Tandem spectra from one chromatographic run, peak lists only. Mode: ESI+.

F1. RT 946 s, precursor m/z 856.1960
peakList = [(840.3514,25),(839.5254,42),(838.5485,24),(822.0046,100),(582.1277,18),(450.1439,19),(449.0615,21),(435.1190,21),(375.0572,23),(361.0895,19),(359.0818,41),(357.9380,17),(357.0085,46),(283.0769,23)]

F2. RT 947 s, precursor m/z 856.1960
peakList = [(821.1584,100),(819.9940,56),(581.4434,21),(506.9944,26),(505.1867,22),(433.0368,42),(432.1557,23),(360.0140,24),(359.0392,28),(357.9976,20),(357.0052,61),(355.9897,43),(354.9221,27),(283.0958,39)]

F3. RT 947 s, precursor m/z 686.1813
peakList = [(429.0891,14),(371.1015,4),(359.0290,13),(355.0705,100),(341.0180,16),(299.0621,35),(297.0829,5),(285.0100,22),(281.0516,45),(266.9994,10),(225.0432,18),(223.0640,54),(207.0324,6),(149.0450,4)]

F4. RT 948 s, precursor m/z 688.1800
peakList = [(431.0871,23),(357.0676,100),(356.0707,52),(355.0700,90),(301.0591,22),(300.0619,16),(299.0609,34),(285.0094,24),(283.0484,27),(282.0512,19),(281.0513,45),(225.0549,27),(224.0641,20),(223.0638,71)]

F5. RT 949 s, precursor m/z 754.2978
peakList = [(736.6863,2),(593.0529,78),(591.7453,5),(577.0634,6),(371.0778,11),(355.0391,100),(267.0720,2)]

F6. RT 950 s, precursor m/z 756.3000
peakList = [(738.6726,4),(737.6238,4),(713.9034,2),(595.1738,100),(594.2442,23),(593.3884,7),(579.1758,9),(578.2244,4),(373.0582,8),(372.2221,6),(371.1290,3),(357.0736,63),(356.0884,32),(355.0883,46)]

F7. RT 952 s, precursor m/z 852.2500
peakList = [(817.1370,100),(578.9597,10),(521.0895,13),(505.1754,11),(504.2186,12),(445.1365,13),(429.0061,21),(373.2562,10),(372.3356,12),(357.1223,50),(356.0465,19),(355.0558,51),(341.0466,12),(281.9726,10)]

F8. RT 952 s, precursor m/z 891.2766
peakList = [(874.0471,67),(872.7183,46),(860.0308,32),(806.0550,100),(771.7043,36),(715.2840,35),(691.5639,50),(645.6337,35),(557.5579,35),(542.5520,35),(517.4363,33),(409.4956,40),(337.1125,33),(213.2498,35)]

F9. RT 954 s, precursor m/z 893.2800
peakList = [(875.7658,21),(875.0005,100),(857.9768,28),(855.2675,23),(833.3522,46),(819.4120,21),(802.9300,24),(708.1212,56),(692.0298,32),(670.6495,24),(513.1086,25),(435.0840,33),(329.1654,27),(250.9733,35)]

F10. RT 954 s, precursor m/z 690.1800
peakList = [(359.0657,40),(358.0682,40),(357.0678,100),(356.0711,32),(355.0698,31),(301.0593,39),(299.0612,21),(287.0067,19),(283.0486,41),(282.0502,21),(281.0516,29),(225.0593,42),(224.0645,19),(223.0639,56)]

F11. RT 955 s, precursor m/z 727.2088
peakList = [(718.8851,18),(710.4229,39),(709.5470,100),(708.6611,47),(691.5137,21),(683.8574,30),(667.4233,38),(639.3361,69),(638.1633,18),(628.5124,29),(609.7080,20),(586.9290,24),(543.1039,20),(499.4504,23)]

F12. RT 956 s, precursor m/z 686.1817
peakList = [(429.0886,15),(371.1013,5),(359.0291,8),(355.0703,100),(341.0180,11),(299.0620,35),(297.0828,6),(285.0100,18),(281.0514,49),(266.9992,7),(225.0431,16),(223.0639,53),(207.0321,5),(149.0450,3)]

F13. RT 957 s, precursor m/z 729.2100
peakList = [(712.6093,29),(711.5749,100),(710.5983,47),(698.6735,24),(685.8580,14),(680.3763,11),(671.4084,11),(669.6216,23),(615.6414,11),(501.2029,9),(443.3902,11),(373.2340,11),(255.3119,10),(209.1956,10)]

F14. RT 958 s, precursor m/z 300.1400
peakList = [(284.1288,16),(283.1297,83),(282.1589,100),(277.0741,24),(257.1154,11),(254.1307,24),(237.0441,12),(210.0557,11),(203.0695,13),(184.0874,15),(172.0807,33),(168.8983,41),(168.0293,40),(109.0840,14)]

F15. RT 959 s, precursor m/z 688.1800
peakList = [(431.0862,18),(357.0678,100),(356.0707,51),(355.0703,84),(301.0588,27),(300.0616,22),(299.0613,44),(285.0102,24),(283.0486,35),(282.0515,24),(281.0513,60),(225.0551,28),(224.0640,24),(223.0639,88)]

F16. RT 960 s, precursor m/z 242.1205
peakList = [(225.0769,33),(224.0377,100),(218.9343,7),(206.0529,8),(200.8285,17),(200.0450,22),(198.2516,12),(196.1827,13),(182.0204,79),(155.1819,8),(137.0659,21),(134.9430,13),(110.0598,16),(106.0151,10)]

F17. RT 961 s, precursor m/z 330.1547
peakList = [(313.1044,24),(312.1221,28),(311.2013,15),(286.2579,7),(272.1628,10),(270.0836,6),(269.1952,11),(268.1648,28),(258.1176,11),(256.0996,6),(207.1236,100),(187.0308,8),(186.0733,33),(145.0977,7)]

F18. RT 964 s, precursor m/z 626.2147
peakList = [(429.0883,6),(371.1009,7),(359.0289,14),(355.0700,100),(341.0177,19),(299.0619,23),(297.0835,5),(285.0098,24),(281.0511,32),(266.9985,9),(225.0429,9),(223.0639,37),(207.0317,3),(149.0450,5)]

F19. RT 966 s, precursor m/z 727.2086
peakList = [(717.8444,18),(710.4290,32),(709.5386,100),(708.5220,23),(700.4916,21),(699.7006,25),(691.4714,23),(668.8427,18),(667.2432,42),(643.1606,19),(637.3497,17),(597.2750,19),(593.0737,16),(457.1197,17)]

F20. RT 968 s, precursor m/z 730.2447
peakList = [(429.0887,25),(371.0992,9),(359.0281,38),(355.0701,100),(341.0175,47),(299.0629,15),(285.0101,29),(281.0518,20),(266.9990,12),(251.0960,6),(225.0434,10),(223.0643,16),(221.0846,8),(149.0449,15)]

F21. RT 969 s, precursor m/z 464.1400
peakList = [(431.0884,35),(361.0258,67),(360.0295,16),(359.0282,12),(343.0154,100),(342.0167,14),(341.0202,14),(340.9854,6),(324.9557,4),(321.6526,4),(239.7466,4),(225.0472,6),(151.0411,10),(149.0448,26)]

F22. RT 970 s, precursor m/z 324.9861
peakList = [(317.1244,23),(308.3064,26),(307.3018,100),(306.2049,28),(289.1139,45),(265.1748,45),(255.2960,51),(253.1721,34),(251.0584,31),(245.2687,29),(192.8003,28),(163.1125,31),(136.9296,36),(107.0831,36)]

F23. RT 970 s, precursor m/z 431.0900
peakList = [(431.0870,12),(361.0264,85),(360.0293,28),(359.0288,18),(343.0156,100),(342.0184,33),(341.0175,25),(326.9836,7),(225.0431,6),(167.0558,5),(151.0417,13),(150.0440,6),(149.0449,39),(147.0657,10)]

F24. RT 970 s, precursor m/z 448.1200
peakList = [(417.7855,32),(407.7894,71),(362.0269,95),(361.0258,39),(360.0295,29),(358.8994,37),(344.0158,100),(343.0158,49),(342.0170,26),(341.0102,12),(318.8564,23),(151.0416,15),(150.0436,17),(149.0447,34)]

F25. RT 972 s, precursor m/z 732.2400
peakList = [(669.0777,74),(668.4348,23),(652.9900,14),(521.0832,6),(447.1740,19),(446.0063,8),(445.0938,15),(431.0915,100),(430.0021,46),(428.9618,50),(373.0241,7),(371.0081,10),(357.0866,16),(355.1535,10)]

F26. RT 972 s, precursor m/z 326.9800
peakList = [(326.9846,100),(311.9597,1),(310.9618,1)]

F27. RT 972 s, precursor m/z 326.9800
peakList = [(309.1839,46),(290.1535,37),(255.0568,31),(251.0676,78),(235.2407,100),(234.2309,47),(229.1635,28),(207.0955,22),(197.1458,81),(179.1799,44),(177.1079,61),(153.0555,55),(133.0533,94),(89.0000,45)]

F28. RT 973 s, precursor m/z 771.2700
peakList = [(754.4651,26),(753.5352,96),(752.5824,100),(742.2850,30),(740.7538,25),(735.7562,23),(713.4211,40),(710.6130,22),(707.3355,27),(683.6826,28),(633.5642,21),(509.1436,31),(358.2698,23),(355.0890,24)]

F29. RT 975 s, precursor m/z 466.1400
peakList = [(443.8627,12),(433.0859,43),(390.8032,10),(363.0239,84),(362.0281,15),(361.0264,22),(345.0128,100),(344.0167,26),(343.0163,39),(310.9405,10),(227.9258,12),(212.8285,11),(151.0424,14),(149.0443,21)]

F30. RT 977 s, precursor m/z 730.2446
peakList = [(711.4908,20),(429.0851,15),(359.0292,24),(355.0702,100),(341.9973,14),(341.0093,58),(334.7726,12),(326.9675,21),(324.9778,15),(300.3010,12),(285.0098,24),(281.0511,26),(223.0627,16),(219.8469,12)]

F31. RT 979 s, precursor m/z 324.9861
peakList = [(307.2498,100),(306.1405,48),(289.3458,20),(279.2655,23),(277.0193,10),(267.1561,19),(264.9880,44),(251.0313,27),(219.8669,16),(206.1435,11),(191.0543,16),(153.1741,22),(137.1360,12),(127.0567,12)]

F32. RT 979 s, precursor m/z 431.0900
peakList = [(431.0864,11),(361.0262,86),(360.0295,12),(359.0289,15),(343.0156,100),(342.0190,17),(341.0167,18),(326.9850,5),(227.0389,4),(225.0426,5),(167.0557,5),(151.0418,12),(149.0450,35),(147.0658,8)]

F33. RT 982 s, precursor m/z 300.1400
peakList = [(283.2151,100),(282.2007,67),(267.9615,3),(265.1285,19),(263.3043,3),(258.2169,2),(242.1599,6),(240.2736,8),(200.0277,3),(174.9427,4),(156.9630,6),(151.0323,4),(138.0355,10),(121.1315,19)]

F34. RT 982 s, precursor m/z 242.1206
peakList = [(225.0183,28),(224.0924,100),(206.0785,6),(200.9930,6),(200.0075,13),(196.1622,15),(183.0873,6),(181.9690,46),(180.0868,5),(169.0417,9),(138.1051,5),(123.0284,4),(109.0440,7),(106.0490,4)]

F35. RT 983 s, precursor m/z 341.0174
peakList = [(327.0329,4),(325.9761,19),(324.9418,100),(323.1787,31),(322.1582,4),(305.3439,7),(299.2316,6),(281.2210,15),(267.1092,8),(253.1899,5),(209.0523,8),(193.0179,5),(123.0963,7),(109.1325,6)]

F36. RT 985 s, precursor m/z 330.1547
peakList = [(313.1524,28),(312.1514,23),(311.2064,8),(302.8093,10),(288.1401,7),(270.0840,12),(268.9955,9),(268.2136,22),(258.0005,10),(255.2043,12),(207.1179,100),(185.9961,31),(144.9985,17),(121.0538,7)]

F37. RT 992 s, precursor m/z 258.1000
peakList = [(248.8697,8),(241.1669,100),(240.1253,82),(239.0876,7),(230.1342,18),(217.0165,45),(216.0968,15),(213.0449,15),(212.1331,18),(199.0522,65),(173.0119,8),(141.1217,16),(136.9616,8),(123.1125,13)]

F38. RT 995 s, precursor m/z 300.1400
peakList = [(283.1754,100),(282.1046,88),(276.9712,18),(266.1760,25),(265.2029,33),(256.2566,9),(253.2551,7),(241.1828,8),(218.9587,9),(216.2208,18),(168.9978,11),(168.1344,7),(141.0300,9),(68.9504,9)]

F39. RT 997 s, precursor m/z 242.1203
peakList = [(225.0090,32),(224.0718,42),(223.2495,12),(213.0854,7),(207.1091,10),(200.9218,16),(200.2354,16),(197.0433,7),(186.1828,7),(183.1813,23),(182.0438,100),(169.2187,10),(159.0262,7),(154.0851,7)]

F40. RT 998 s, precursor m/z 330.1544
peakList = [(313.1197,24),(312.1925,19),(302.8505,6),(272.2483,14),(270.3003,7),(269.3344,11),(268.2223,36),(258.1978,9),(256.1244,11),(207.0892,100),(197.1292,6),(187.1286,6),(186.1192,30),(122.8802,5)]

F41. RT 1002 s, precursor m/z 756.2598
peakList = [(738.6613,9),(737.6571,6),(720.9888,35),(719.7766,7),(651.0191,35),(649.9542,6),(517.1262,4),(445.0241,18),(428.9703,100),(370.9862,18),(355.0160,22),(340.8884,8),(276.9525,12),(224.9816,5)]

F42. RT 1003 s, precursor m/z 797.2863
peakList = [(780.3240,67),(779.3939,100),(778.5087,41),(764.5240,30),(750.6776,40),(739.1612,77),(737.0629,44),(734.3269,27),(712.0113,32),(679.0124,29),(661.2672,38),(611.1887,36),(444.0970,47),(227.0954,52)]

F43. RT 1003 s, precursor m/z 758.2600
peakList = [(467.2343,10),(458.6918,11),(415.0402,11),(359.0272,17),(341.0198,22),(326.9684,10),(299.0621,20),(281.0511,30),(238.7777,9),(225.0407,15),(221.0832,15),(184.0733,100),(149.0459,17),(104.0132,9)]

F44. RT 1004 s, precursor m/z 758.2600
peakList = [(740.7551,32),(739.9763,28),(722.9456,100),(697.8254,18),(653.0813,54),(652.3762,22),(502.4401,20),(447.0708,34),(431.1786,70),(430.1665,37),(429.0785,65),(357.1525,25),(355.0632,22),(281.0769,34)]

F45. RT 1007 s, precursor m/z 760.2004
peakList = [(429.0885,10),(371.1008,5),(359.0287,20),(355.0701,100),(341.0175,25),(299.0617,22),(285.0096,28),(281.0512,29),(266.9987,13),(225.0429,12),(223.0638,25),(207.0331,3),(184.0734,6),(149.0449,6)]

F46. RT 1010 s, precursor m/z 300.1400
peakList = [(283.1271,100),(282.1654,62),(276.9678,9),(265.1236,11),(258.7946,8),(252.0457,8),(242.1652,22),(240.0978,23),(211.0668,12),(179.1738,8),(171.1837,11),(168.1015,8),(166.1953,10),(124.0196,8)]

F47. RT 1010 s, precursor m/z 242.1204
peakList = [(225.1810,46),(224.1724,96),(223.0449,17),(201.0603,14),(199.9327,30),(184.1769,12),(183.1939,23),(181.9460,100),(171.1135,12),(169.0262,24),(157.1178,13),(142.0563,25),(98.0802,13),(80.9511,14)]

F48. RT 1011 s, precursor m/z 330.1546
peakList = [(313.1660,38),(312.1919,15),(311.3579,12),(295.2097,10),(289.0813,4),(272.2956,13),(271.1502,7),(270.0738,7),(268.2769,34),(258.1030,5),(255.1507,6),(242.0017,4),(207.0831,100),(186.0917,22)]

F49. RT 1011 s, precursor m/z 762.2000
peakList = [(361.0265,21),(359.0299,23),(357.0683,92),(356.0706,62),(355.0695,100),(343.0157,32),(341.0200,24),(299.0602,22),(287.0076,20),(285.0096,47),(283.0491,21),(281.0509,44),(225.0448,23),(223.0640,45)]

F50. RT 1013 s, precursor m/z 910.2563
peakList = [(856.0741,14),(786.0773,14),(429.0903,18),(359.0292,54),(355.0700,100),(341.0162,54),(299.0589,25),(285.0087,42),(283.0136,18),(281.0516,27),(266.9985,18),(241.7739,14),(223.0640,17),(116.0237,14)]

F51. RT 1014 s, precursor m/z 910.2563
peakList = [(875.0509,19),(872.9819,8),(651.1584,5),(637.1140,6),(577.0726,6),(502.9496,15),(445.0967,9),(429.0063,100),(371.0640,13),(358.9772,6),(355.0264,63),(340.9822,21),(280.9947,12),(266.9977,6)]

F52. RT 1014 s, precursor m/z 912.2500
peakList = [(877.0984,26),(875.0969,16),(503.0623,12),(431.0614,100),(430.0756,43),(429.0009,96),(371.1434,18),(356.9807,44),(355.9885,29),(355.0124,55),(342.9805,13),(341.9869,15),(341.0147,21),(267.0103,11)]

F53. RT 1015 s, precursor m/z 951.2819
peakList = [(934.7156,19),(933.8408,100),(932.7759,39),(914.9965,25),(893.9340,17),(891.7457,18),(866.5510,30),(858.6951,19),(835.3271,18),(765.4502,24),(747.4974,17),(731.6154,18),(617.6649,27),(489.3218,17)]

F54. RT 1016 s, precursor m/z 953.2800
peakList = [(935.8159,44),(918.8775,45),(917.5198,80),(908.6664,49),(894.3546,46),(887.4748,100),(879.9673,48),(868.0566,43),(804.0377,41),(789.7028,51),(777.5747,41),(768.2194,63),(459.2548,41),(386.8434,51)]

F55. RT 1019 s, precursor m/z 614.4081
peakList = [(597.3896,100),(596.4053,36),(595.4920,8),(585.3812,6),(584.3746,7),(579.4091,11),(554.0020,5),(529.3741,5),(415.2629,23),(357.0831,5)]

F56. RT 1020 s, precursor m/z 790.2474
peakList = [(429.0889,13),(415.0353,8),(371.1023,7),(359.0289,28),(355.0701,100),(341.0176,40),(299.0617,25),(285.0099,24),(281.0512,33),(266.9996,12),(237.0795,59),(225.0435,10),(223.0634,15),(149.0448,15)]

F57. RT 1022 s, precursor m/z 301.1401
peakList = [(284.0172,19),(283.1717,21),(269.1679,5),(259.2891,6),(255.1940,11),(252.7623,5),(240.9573,10),(240.2519,100),(227.1072,6),(211.0852,5),(173.1679,8),(152.0930,8),(125.1243,5),(122.9779,9)]

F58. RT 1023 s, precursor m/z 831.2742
peakList = [(822.8958,32),(813.6829,100),(812.7708,96),(800.8931,20),(795.0799,20),(773.5674,40),(771.7477,70),(770.6934,50),(746.1902,30),(728.8459,29),(686.5427,25),(672.8341,21),(411.2095,22),(383.3215,24)]

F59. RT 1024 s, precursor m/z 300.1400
peakList = [(283.2205,100),(281.1259,26),(272.9695,10),(272.2743,11),(254.1158,33),(240.2618,8),(214.9271,11),(213.1100,16),(181.0482,52),(168.8093,5),(166.1230,7),(105.9457,15),(101.0980,7),(67.0937,8)]

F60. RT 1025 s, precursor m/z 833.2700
peakList = [(816.5756,37),(815.5986,100),(814.7281,34),(797.1291,17),(773.6644,14),(772.6874,31),(765.3226,14),(747.8853,20),(652.6621,13),(429.2096,14),(357.1404,17),(356.1226,31),(355.0675,47),(314.3137,13)]

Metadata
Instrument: LTQ Velos ETD
This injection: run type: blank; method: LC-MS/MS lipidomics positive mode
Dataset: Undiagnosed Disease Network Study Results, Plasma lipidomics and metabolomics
